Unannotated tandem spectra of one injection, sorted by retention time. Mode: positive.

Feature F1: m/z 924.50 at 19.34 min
<moz>479.2707 495.2281 902.4291 905.5751 911.5441 918.6499 919.5313 920.5332 920.6481 921.6439</moz>
<intensity>305 181 179 238 180 197 999 318 208 326</intensity>

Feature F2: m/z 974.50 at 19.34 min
<moz>495.2393 533.1917 558.2311 952.5712 953.1484 957.5853 963.5842 964.5423 964.6115 965.5864</moz>
<intensity>950 444 495 734 536 435 999 598 652 614</intensity>

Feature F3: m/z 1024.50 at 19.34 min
<moz>1001.3537 1004.7171 1006.0727 1007.5762 1008.6313 1009.6414 1012.1237 1013.6328 1014.6363 1018.6597</moz>
<intensity>412 412 705 478 831 855 500 999 581 499</intensity>

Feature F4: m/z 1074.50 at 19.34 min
<moz>284.3320 562.3339 1051.5951 1053.9628 1054.9487 1056.1476 1058.6405 1063.7615 1070.6909 1071.7308</moz>
<intensity>491 338 366 999 683 330 478 331 555 296</intensity>

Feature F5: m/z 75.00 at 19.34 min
<moz>53.0022 53.0410 58.0302 59.0501 60.0467 60.0830 61.0299 69.0457 70.0627 72.0814</moz>
<intensity>139 59 37 999 44 83 117 162 44 82</intensity>

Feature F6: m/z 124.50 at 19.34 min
<moz>58.0649 59.0487 65.0379 73.0633 80.0253 93.0326 118.0852 120.0749 121.0275 122.0301</moz>
<intensity>208 118 999 75 108 251 308 66 996 86</intensity>

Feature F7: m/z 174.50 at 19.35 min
<moz>65.0378 121.0270 122.0310 135.0421 135.0997 149.0223 150.0268 152.1382 158.0957 158.1535</moz>
<intensity>125 157 53 55 58 999 304 42 57 234</intensity>

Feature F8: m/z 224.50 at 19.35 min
<moz>57.0701 65.0391 93.0352 121.0295 149.0236 150.0275 179.0942 205.1592 219.1727 220.1829</moz>
<intensity>37 46 30 130 999 128 31 134 49 34</intensity>

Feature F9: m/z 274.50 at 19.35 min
<moz>57.0693 60.0802 121.0276 149.0221 150.0256 151.0276 205.0856 206.0883</moz>
<intensity>41 34 65 999 215 26 87 24</intensity>

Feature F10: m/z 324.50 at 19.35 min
<moz>147.0807 149.0236 279.2298 297.2460 301.1394 302.1432 304.2972 317.1135 318.1186 319.1165</moz>
<intensity>87 132 263 127 599 127 111 999 301 165</intensity>

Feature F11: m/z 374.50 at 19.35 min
<moz>129.0177 149.0243 163.0757 185.0815 227.2010 259.1553 273.0705 355.2809 361.2271 368.3177</moz>
<intensity>467 999 339 644 532 525 359 397 358 545</intensity>

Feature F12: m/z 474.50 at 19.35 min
<moz>181.0486 207.0644 235.0604 253.0713 309.1333 341.3035 383.2068 384.2101 455.3486 457.2808</moz>
<intensity>415 302 290 999 841 421 782 264 240 559</intensity>

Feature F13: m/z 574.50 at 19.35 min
<moz>301.1412 302.1407 317.1147 318.1164 319.1138 550.6315 551.3078 562.3220 563.3199 569.3026</moz>
<intensity>775 176 999 250 103 240 208 250 179 99</intensity>

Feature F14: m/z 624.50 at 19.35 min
<moz>184.0711 355.0650 356.0660 607.4057 610.1824 611.1788 612.1772 613.1892 616.1667 622.4008</moz>
<intensity>359 622 238 307 999 624 460 356 469 238</intensity>

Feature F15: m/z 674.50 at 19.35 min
<moz>184.0748 341.0198 429.0919 616.1847 653.4237 654.4362 655.3783 656.4047 664.4530 670.4648</moz>
<intensity>640 519 873 759 693 526 937 999 608 570</intensity>

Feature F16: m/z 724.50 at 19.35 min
<moz>184.0739 701.4000 703.5797 704.5752 705.4584 705.5823 706.5786 709.4512 721.4733 722.5080</moz>
<intensity>696 59 999 463 64 121 61 76 78 133</intensity>

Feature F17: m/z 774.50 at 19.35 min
<moz>184.0726 479.2623 756.5413 759.2344 759.5154 760.2249 765.5070 766.5259 767.5347 768.5481</moz>
<intensity>786 258 529 355 246 240 381 999 677 363</intensity>

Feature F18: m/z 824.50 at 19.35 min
<moz>184.0736 793.5189 804.5283 806.5668 807.5740 808.5809 810.5568 811.5544 812.5562 816.5698</moz>
<intensity>278 113 125 829 449 203 999 439 188 117</intensity>

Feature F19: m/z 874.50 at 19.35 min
<moz>495.2284 577.5197 850.6312 854.5789 855.5806 856.5958 857.5881 869.5562 870.5613 872.5645</moz>
<intensity>163 189 169 999 455 161 151 558 181 167</intensity>

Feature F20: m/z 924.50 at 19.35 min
<moz>284.3333 479.2606 495.2356 909.5039 911.5482 912.5836 916.4797 919.5366 920.6514 921.6386</moz>
<intensity>334 379 398 333 288 279 280 999 505 516</intensity>

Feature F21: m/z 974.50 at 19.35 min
<moz>495.2387 496.2445 533.2034 916.1871 950.5790 951.5378 958.8756 962.5930 963.5585 964.5823</moz>
<intensity>906 412 426 349 340 342 421 772 999 623</intensity>

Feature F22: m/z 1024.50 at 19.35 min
<moz>560.2576 1001.6330 1003.1906 1006.6477 1007.5834 1008.6075 1009.5463 1011.5988 1012.6561 1015.6043</moz>
<intensity>531 999 486 889 487 578 487 600 537 533</intensity>

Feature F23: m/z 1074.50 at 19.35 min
<moz>284.3271 1052.2540 1052.6415 1053.9075 1053.9540 1054.9541 1055.9307 1056.5767 1058.5236 1065.5255</moz>
<intensity>321 353 272 261 724 999 273 288 218 219</intensity>

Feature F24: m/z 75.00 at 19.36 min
<moz>53.0041 53.0392 56.0514 58.0334 59.0500 60.0809 61.0348 69.0463 72.0811 73.0641</moz>
<intensity>148 84 60 52 999 55 128 155 75 53</intensity>

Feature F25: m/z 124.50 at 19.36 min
<moz>58.0643 59.0490 65.0382 72.0805 73.0645 80.0256 93.0332 118.0863 121.0300 122.0323</moz>
<intensity>150 221 821 142 111 122 267 403 999 86</intensity>

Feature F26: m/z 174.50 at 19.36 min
<moz>65.0403 121.0301 122.0350 135.0465 135.1052 149.0251 150.0294 158.0960 158.1542 162.1125</moz>
<intensity>133 231 76 84 65 999 244 54 215 51</intensity>

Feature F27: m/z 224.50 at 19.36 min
<moz>57.0712 65.0400 121.0303 149.0251 150.0288 159.0664 205.1593 207.1729 219.1771 220.1819</moz>
<intensity>33 50 152 999 115 42 155 37 45 48</intensity>

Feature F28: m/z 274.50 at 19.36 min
<moz>57.0698 60.0811 121.0303 149.0228 150.0266 151.0293 205.0865 206.0913</moz>
<intensity>33 31 60 999 197 22 80 27</intensity>

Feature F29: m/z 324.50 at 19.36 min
<moz>149.0247 279.2352 297.2462 301.1440 302.1458 304.3019 317.1186 318.1203 319.1178 319.2263</moz>
<intensity>145 261 175 643 158 173 999 388 155 125</intensity>

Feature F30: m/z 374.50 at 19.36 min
<moz>149.0240 163.0750 185.0812 227.2010 259.1587 273.0694 331.2660 355.2815 361.2223 368.3183</moz>
<intensity>742 477 628 600 398 398 359 425 367 999</intensity>

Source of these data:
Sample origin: Homo sapiens
Instrument: TripleTOF 5600+
Clinical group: NASH with hepatocellular carcinoma
Material: serum
Method: SWATH positive mode
Project: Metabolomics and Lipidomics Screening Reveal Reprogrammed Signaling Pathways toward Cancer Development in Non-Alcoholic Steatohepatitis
